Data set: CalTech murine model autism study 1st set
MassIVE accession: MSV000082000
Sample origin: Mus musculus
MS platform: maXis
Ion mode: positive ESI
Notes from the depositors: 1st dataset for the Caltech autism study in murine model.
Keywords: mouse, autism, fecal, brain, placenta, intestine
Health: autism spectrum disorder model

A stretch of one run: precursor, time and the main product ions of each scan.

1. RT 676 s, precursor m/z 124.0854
m/z Height
124.0866 1.000
116.9724 0.184
115.9633 0.144
101.9462 0.049
84.0554 0.047
80.0499 0.041
83.0550 0.022

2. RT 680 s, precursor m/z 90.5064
m/z Height
88.0031 1.000
88.5006 0.129
90.5038 0.129

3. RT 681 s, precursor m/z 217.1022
m/z Height
217.1028 1.000
192.9701 0.133
174.9531 0.102
138.0547 0.081
115.9634 0.077
135.9278 0.077
189.0911 0.071
163.9646 0.046

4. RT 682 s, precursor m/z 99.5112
m/z Height
97.0083 1.000
88.0035 0.535
97.9984 0.232
79.0021 0.218

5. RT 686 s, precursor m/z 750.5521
m/z Height
184.0716 1.000
748.5535 0.221
750.5445 0.135
609.5266 0.071
185.0763 0.060
385.2715 0.055
610.5286 0.049
730.5353 0.034
577.5126 0.029
124.9999 0.027
746.5879 0.022
747.6122 0.021
81.0682 0.019
386.2741 0.019
578.5197 0.018
747.5386 0.016
731.5647 0.016
747.5222 0.014
611.5311 0.012
363.2867 0.010

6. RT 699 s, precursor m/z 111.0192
m/z Height
88.0038 1.000
100.0131 0.350
83.9961 0.266
97.0098 0.266
106.0125 0.221
98.0087 0.129
89.0019 0.125
109.0205 0.125
88.0443 0.110
91.0086 0.091

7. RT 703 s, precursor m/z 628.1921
m/z Height
371.1022 1.000
355.0670 0.631
223.0630 0.481
299.0594 0.359
356.0707 0.308
285.0098 0.297
372.0956 0.250
281.0482 0.245
373.0897 0.196
225.0419 0.184
297.0852 0.168
357.0650 0.160
445.1196 0.150
266.9952 0.142
267.9942 0.128
207.0312 0.111
149.0443 0.105
286.0131 0.105
446.1271 0.089
224.0657 0.083
429.0924 0.075
283.0402 0.072
268.9813 0.069
301.0636 0.064
226.0320 0.062
447.1277 0.054
282.0458 0.053
303.0303 0.049
341.0177 0.049
339.0502 0.048
628.1990 0.047
266.0170 0.046
431.0872 0.044
209.0267 0.043
374.0986 0.043
265.0171 0.041

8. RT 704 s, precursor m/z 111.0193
m/z Height
88.0032 1.000
78.9982 0.541
97.0087 0.482
100.0107 0.187
83.9946 0.125
92.9897 0.105
89.0017 0.101
111.0181 0.097
109.0174 0.093
105.9637 0.082
106.0605 0.070

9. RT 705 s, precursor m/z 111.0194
m/z Height
88.0039 1.000
78.9957 0.613
97.0092 0.342
109.0165 0.342
83.9968 0.211
84.9967 0.211
88.0593 0.121
105.9830 0.095
97.9951 0.060

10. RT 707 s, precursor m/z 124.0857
m/z Height
124.0845 1.000
116.9732 0.028
83.0603 0.027
107.0551 0.016

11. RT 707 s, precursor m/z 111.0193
m/z Height
88.0035 1.000
97.0101 0.767
106.0147 0.641
78.9991 0.527
109.0166 0.419
89.0019 0.389
83.9987 0.383
100.0148 0.204
91.0057 0.180
97.9980 0.174
95.9582 0.144

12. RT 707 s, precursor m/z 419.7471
m/z Height
163.0127 1.000
361.1594 0.979
419.7491 0.629
184.0730 0.587
223.0255 0.567
174.9914 0.546
156.9841 0.474
152.9914 0.464
203.0210 0.454
363.1737 0.381
277.8152 0.371
234.0388 0.361
191.0039 0.330
282.0687 0.330
315.1631 0.320
253.0249 0.309
83.0778 0.299
167.0121 0.289
173.9225 0.289
213.0203 0.289
214.0388 0.289
192.0146 0.278
195.0343 0.278
201.0239 0.278
215.9471 0.278
225.0338 0.268
245.0600 0.268
395.1901 0.268
211.0474 0.258
155.9650 0.247
176.9898 0.247
191.0305 0.247
86.0912 0.237
160.9911 0.237
199.0242 0.237
183.1136 0.227

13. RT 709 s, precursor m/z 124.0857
m/z Height
124.0855 1.000
115.9627 0.034
116.9695 0.013
112.9462 0.010

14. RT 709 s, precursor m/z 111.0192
m/z Height
88.0042 1.000
79.0001 0.679
97.0092 0.496
83.9954 0.482
106.0138 0.474
109.0179 0.453
96.9612 0.307
92.0031 0.285
100.0104 0.219
101.0072 0.219
89.0015 0.212
88.0252 0.197
101.9648 0.139

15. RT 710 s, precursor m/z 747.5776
m/z Height
184.0723 1.000
605.5491 0.715
606.5551 0.333
747.5750 0.146
361.2719 0.141
387.2905 0.135
603.5255 0.113
602.5215 0.109
703.4633 0.100
744.5602 0.083
607.5605 0.072
609.5310 0.069
164.0065 0.066
390.2724 0.050
577.5157 0.047
185.0792 0.046
83.0871 0.044
135.1141 0.042
124.9974 0.041
364.2644 0.041
362.2700 0.041
745.5850 0.039
279.2624 0.038
95.0858 0.037
388.2922 0.037
123.1146 0.035
549.5001 0.034
604.5476 0.033
121.1023 0.033
146.9807 0.031
704.4745 0.028
109.0972 0.028
292.3012 0.028
79.0511 0.027
745.5468 0.027
604.5078 0.027

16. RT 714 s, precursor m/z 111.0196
m/z Height
97.0043 1.000
100.0143 0.906
78.9985 0.764
88.0034 0.755
80.0022 0.368
86.0087 0.368
106.0117 0.358

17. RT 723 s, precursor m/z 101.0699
m/z Height
101.0697 1.000
87.9970 0.057
98.0051 0.057
84.9948 0.045
83.0813 0.023

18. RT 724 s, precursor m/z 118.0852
m/z Height
118.0864 1.000
116.0256 0.088

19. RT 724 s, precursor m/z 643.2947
m/z Height
643.2924 1.000
640.4094 0.084
133.0874 0.046
640.5348 0.035
640.4699 0.030
641.5467 0.030
334.3959 0.029
373.2806 0.028
397.0689 0.027
208.0017 0.026
478.5851 0.026
626.5685 0.026
640.6209 0.024
641.4275 0.023
187.1148 0.021
328.2246 0.019
628.5923 0.019
124.0045 0.018
276.2358 0.018
282.2787 0.018
640.3483 0.018
220.1350 0.017
252.2670 0.017
638.8201 0.017
640.5749 0.017
380.4321 0.016
516.2634 0.016
236.0524 0.015
549.4713 0.015
641.1301 0.014
233.0871 0.013
376.2408 0.013
424.4888 0.013
486.9812 0.013
589.4693 0.012
400.8193 0.011

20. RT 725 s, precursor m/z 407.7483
m/z Height
407.7452 1.000
337.1656 0.822
124.9985 0.533
184.0748 0.511
200.9956 0.511
189.0031 0.481
340.1671 0.444
338.1700 0.341
330.6663 0.326
354.1980 0.296
136.9960 0.237
364.9878 0.237
334.1721 0.222
395.2609 0.222
152.0394 0.215
199.9440 0.215
329.1554 0.215
163.0121 0.207
292.0751 0.207
112.9850 0.200
263.2280 0.200
158.9896 0.193
181.0476 0.193
405.1477 0.193
149.1333 0.185
211.0892 0.185
334.9901 0.185
336.1942 0.185
406.1197 0.185
214.0128 0.178
339.1738 0.178
340.1968 0.178
193.0506 0.170
236.9872 0.170
239.8123 0.170
281.1565 0.170

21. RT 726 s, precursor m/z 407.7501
m/z Height
337.1650 1.000
339.1648 0.733
198.9986 0.524
189.0025 0.476
407.7445 0.467
338.1938 0.448
173.0087 0.409
258.0025 0.400
186.9788 0.390
352.1827 0.362
358.6991 0.352
199.0484 0.324
163.0119 0.314
86.0792 0.295
116.9869 0.295
125.0028 0.295
181.0510 0.295
85.0963 0.286
184.9957 0.286
217.0403 0.286
126.0512 0.276
86.0975 0.267
108.9587 0.267
174.9948 0.267
181.0273 0.267
193.0466 0.267
225.0431 0.267
378.2245 0.267
184.0731 0.248
334.8208 0.248
130.9977 0.238
207.0644 0.238
214.0425 0.238
165.0250 0.229
205.0451 0.229
209.9334 0.229

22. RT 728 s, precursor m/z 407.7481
m/z Height
337.1680 1.000
334.1697 0.479
184.0720 0.335
339.1696 0.318
239.0550 0.305
338.1682 0.288
166.0579 0.267
224.0041 0.263
340.1714 0.259
198.9982 0.203
201.0258 0.178
163.0133 0.174
184.9769 0.169
186.0830 0.165
197.0495 0.165
162.9819 0.157
341.1673 0.144
145.0190 0.140
359.1912 0.140
169.0126 0.136
181.0282 0.136
86.0963 0.131
155.0123 0.131
211.0062 0.131
217.9766 0.131
179.0013 0.127
223.0440 0.127
226.0328 0.127
203.1866 0.123
225.0363 0.123
389.3140 0.123
157.0157 0.119
187.1466 0.119
216.0167 0.119
289.1521 0.119
102.0897 0.114

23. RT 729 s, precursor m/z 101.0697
m/z Height
101.0699 1.000
98.9953 0.065
91.0023 0.048
98.0083 0.037

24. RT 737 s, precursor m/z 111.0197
m/z Height
88.0040 1.000
78.9987 0.768
97.0087 0.543
91.0109 0.341
97.9785 0.210
100.0137 0.167
109.0185 0.087

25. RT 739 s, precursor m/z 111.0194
m/z Height
88.0053 1.000
97.0080 0.893
78.9990 0.735
79.9956 0.587
100.0151 0.446
93.0014 0.347
88.9990 0.240

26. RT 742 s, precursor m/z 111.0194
m/z Height
97.0088 1.000
88.0043 0.601
78.9990 0.186
106.0140 0.182
91.0057 0.129
99.9576 0.129
97.9992 0.125
100.0118 0.114
79.9971 0.091
109.0159 0.087
89.0005 0.057

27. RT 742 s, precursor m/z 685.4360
m/z Height
685.4375 1.000
184.0731 0.760
87.0443 0.044
497.2638 0.038
124.9984 0.037
371.1059 0.034
229.1514 0.031
545.4789 0.031
683.4137 0.031
101.0592 0.030
154.1020 0.030
639.7651 0.028
163.1469 0.028
431.0970 0.028
445.1089 0.026
553.2704 0.025
328.3421 0.024
681.5727 0.024
207.0311 0.022
355.0733 0.022
609.3958 0.022
644.2905 0.020
429.0963 0.019
439.2352 0.019
683.8659 0.019
429.2752 0.018
439.2107 0.018
682.4834 0.018
682.6354 0.018
114.0498 0.017
171.1222 0.017
337.1097 0.017
496.2729 0.017
543.4659 0.017
608.4044 0.017
666.4607 0.017

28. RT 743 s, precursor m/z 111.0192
m/z Height
78.9983 1.000
88.0035 0.540
97.0086 0.506
106.0127 0.425
97.9946 0.391
100.0090 0.379
79.9964 0.276
87.9846 0.126

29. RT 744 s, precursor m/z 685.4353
m/z Height
685.4338 1.000
184.0727 0.379
545.4460 0.081
641.4160 0.044
124.9993 0.041
185.0793 0.035
429.0670 0.033
355.0718 0.029
357.0713 0.029
167.0584 0.028
683.4340 0.028
343.1174 0.023
373.1010 0.023
682.6552 0.020
546.4388 0.019
594.5245 0.018
667.6183 0.018
285.0042 0.017
312.2857 0.016
440.2049 0.016
430.0961 0.016
555.3376 0.016
299.0712 0.015
358.0700 0.015
393.2049 0.015
547.4714 0.015
682.6036 0.015
228.2321 0.014
371.0979 0.014
378.8975 0.014
521.4501 0.014
524.4798 0.014
645.2826 0.014
251.0477 0.014
407.3058 0.014
447.0872 0.014

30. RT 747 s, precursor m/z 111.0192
m/z Height
78.9986 1.000
88.0022 0.667
97.0093 0.616
83.9983 0.303
100.0111 0.283
109.0019 0.222
101.0143 0.212

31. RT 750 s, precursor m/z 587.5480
m/z Height
587.5475 1.000
482.2707 0.010
333.1743 0.009
573.9058 0.009
222.8969 0.009
556.3870 0.008
585.5593 0.008
184.0729 0.008
584.3967 0.008
585.4352 0.008
95.0863 0.007
579.2860 0.006
582.8102 0.006
584.3453 0.006
584.8860 0.006
389.2036 0.005

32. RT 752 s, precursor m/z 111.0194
m/z Height
88.0031 1.000
100.0128 0.542
98.0061 0.410
97.0083 0.361
78.9980 0.337
89.0002 0.325
79.9995 0.265
81.0396 0.157

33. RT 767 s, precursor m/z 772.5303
m/z Height
184.0724 1.000
772.5327 0.752
385.2734 0.551
628.5390 0.400
388.2616 0.315
627.5376 0.287
146.9804 0.253
386.2757 0.247
631.5077 0.244
629.5536 0.175
769.5465 0.152
769.5885 0.149
768.5505 0.137
593.4459 0.131
770.5745 0.118
768.5798 0.114
195.0023 0.111
508.2852 0.110
282.2832 0.087
632.5222 0.077
131.0836 0.076
339.2854 0.075
173.1310 0.073
91.0530 0.069
727.4865 0.064
79.0533 0.062
612.5920 0.061
341.3041 0.060
340.2928 0.056
385.2174 0.055
390.2751 0.055
354.2782 0.053
389.2648 0.053
729.5128 0.051
717.3553 0.050
577.5265 0.048

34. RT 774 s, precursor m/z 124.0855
m/z Height
124.0860 1.000
78.0382 0.030
83.0594 0.023
99.0302 0.018
107.0588 0.018
115.9621 0.016

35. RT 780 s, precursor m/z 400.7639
m/z Height
184.0726 1.000
380.2508 0.521
389.2613 0.473
371.2448 0.231
390.2578 0.214
371.7467 0.212
389.7566 0.165
295.1528 0.135
381.2500 0.125
125.0017 0.122
380.7471 0.120
264.2665 0.102
236.9696 0.100
372.2442 0.096
181.0515 0.092
390.7558 0.090
376.2188 0.082
200.9400 0.075
341.1882 0.073
378.7589 0.067
307.1465 0.065
140.9773 0.063
167.0060 0.063
199.0703 0.063
302.1572 0.063
398.7623 0.063
186.0718 0.059
219.0478 0.059
238.9780 0.059
250.0264 0.059
294.1582 0.059
329.1962 0.059
398.2667 0.059
273.9894 0.057
391.7662 0.057
224.9520 0.055

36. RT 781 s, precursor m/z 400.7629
m/z Height
389.2570 1.000
184.0724 0.868
371.2438 0.427
389.7580 0.422
390.2520 0.405
380.2551 0.243
185.0783 0.136
371.7469 0.128
380.7513 0.119
295.1572 0.116
293.1563 0.108
378.7527 0.102
389.1999 0.097
391.2544 0.092
373.2414 0.089
294.1580 0.085
381.7473 0.079
372.2061 0.072
389.7253 0.071
398.2606 0.071
85.1012 0.069
237.1129 0.069
301.1581 0.068
371.1970 0.068
372.2365 0.060
138.9781 0.059
239.9922 0.055
372.0971 0.055
264.2663 0.052
292.2628 0.052
373.2070 0.052
294.0331 0.051
273.1317 0.049
212.0674 0.048
215.0304 0.046
245.1011 0.046

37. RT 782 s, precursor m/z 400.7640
m/z Height
184.0709 1.000
380.2520 0.641
389.2557 0.623
371.2455 0.333
389.7530 0.272
390.2513 0.254
380.7530 0.247
390.7570 0.244
371.7424 0.195
381.2470 0.188
372.2450 0.154
294.1627 0.112
372.7435 0.108
378.7459 0.108
222.0499 0.103
381.7480 0.095
295.1650 0.090
258.1205 0.088
252.1002 0.081
398.3279 0.074
182.0008 0.066
334.1713 0.061
196.0286 0.058
300.1464 0.058
284.1380 0.056
213.0723 0.052
314.0764 0.052
248.0657 0.051
109.0996 0.049
195.0400 0.049
264.2577 0.049
171.0361 0.047
202.9411 0.047
373.7440 0.047
392.2538 0.047
135.1167 0.046

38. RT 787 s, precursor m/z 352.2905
m/z Height
184.0723 1.000
264.2626 0.412
343.2879 0.307
185.0732 0.218
265.2753 0.144
343.7852 0.141
256.2712 0.130
308.2393 0.083
125.0010 0.075
184.0338 0.055
266.2741 0.055
265.1743 0.036
284.1430 0.036

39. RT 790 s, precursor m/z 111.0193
m/z Height
97.0092 1.000
88.0037 0.990
100.0126 0.360
78.9999 0.335
83.9953 0.281
106.0118 0.187
88.0847 0.167
102.9423 0.163
89.0034 0.148
98.0020 0.138
109.0135 0.094
87.0034 0.069

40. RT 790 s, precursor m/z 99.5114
m/z Height
99.5114 1.000
97.0088 0.459
90.5065 0.206
88.0028 0.191
97.5023 0.119
90.6198 0.053
90.4537 0.050
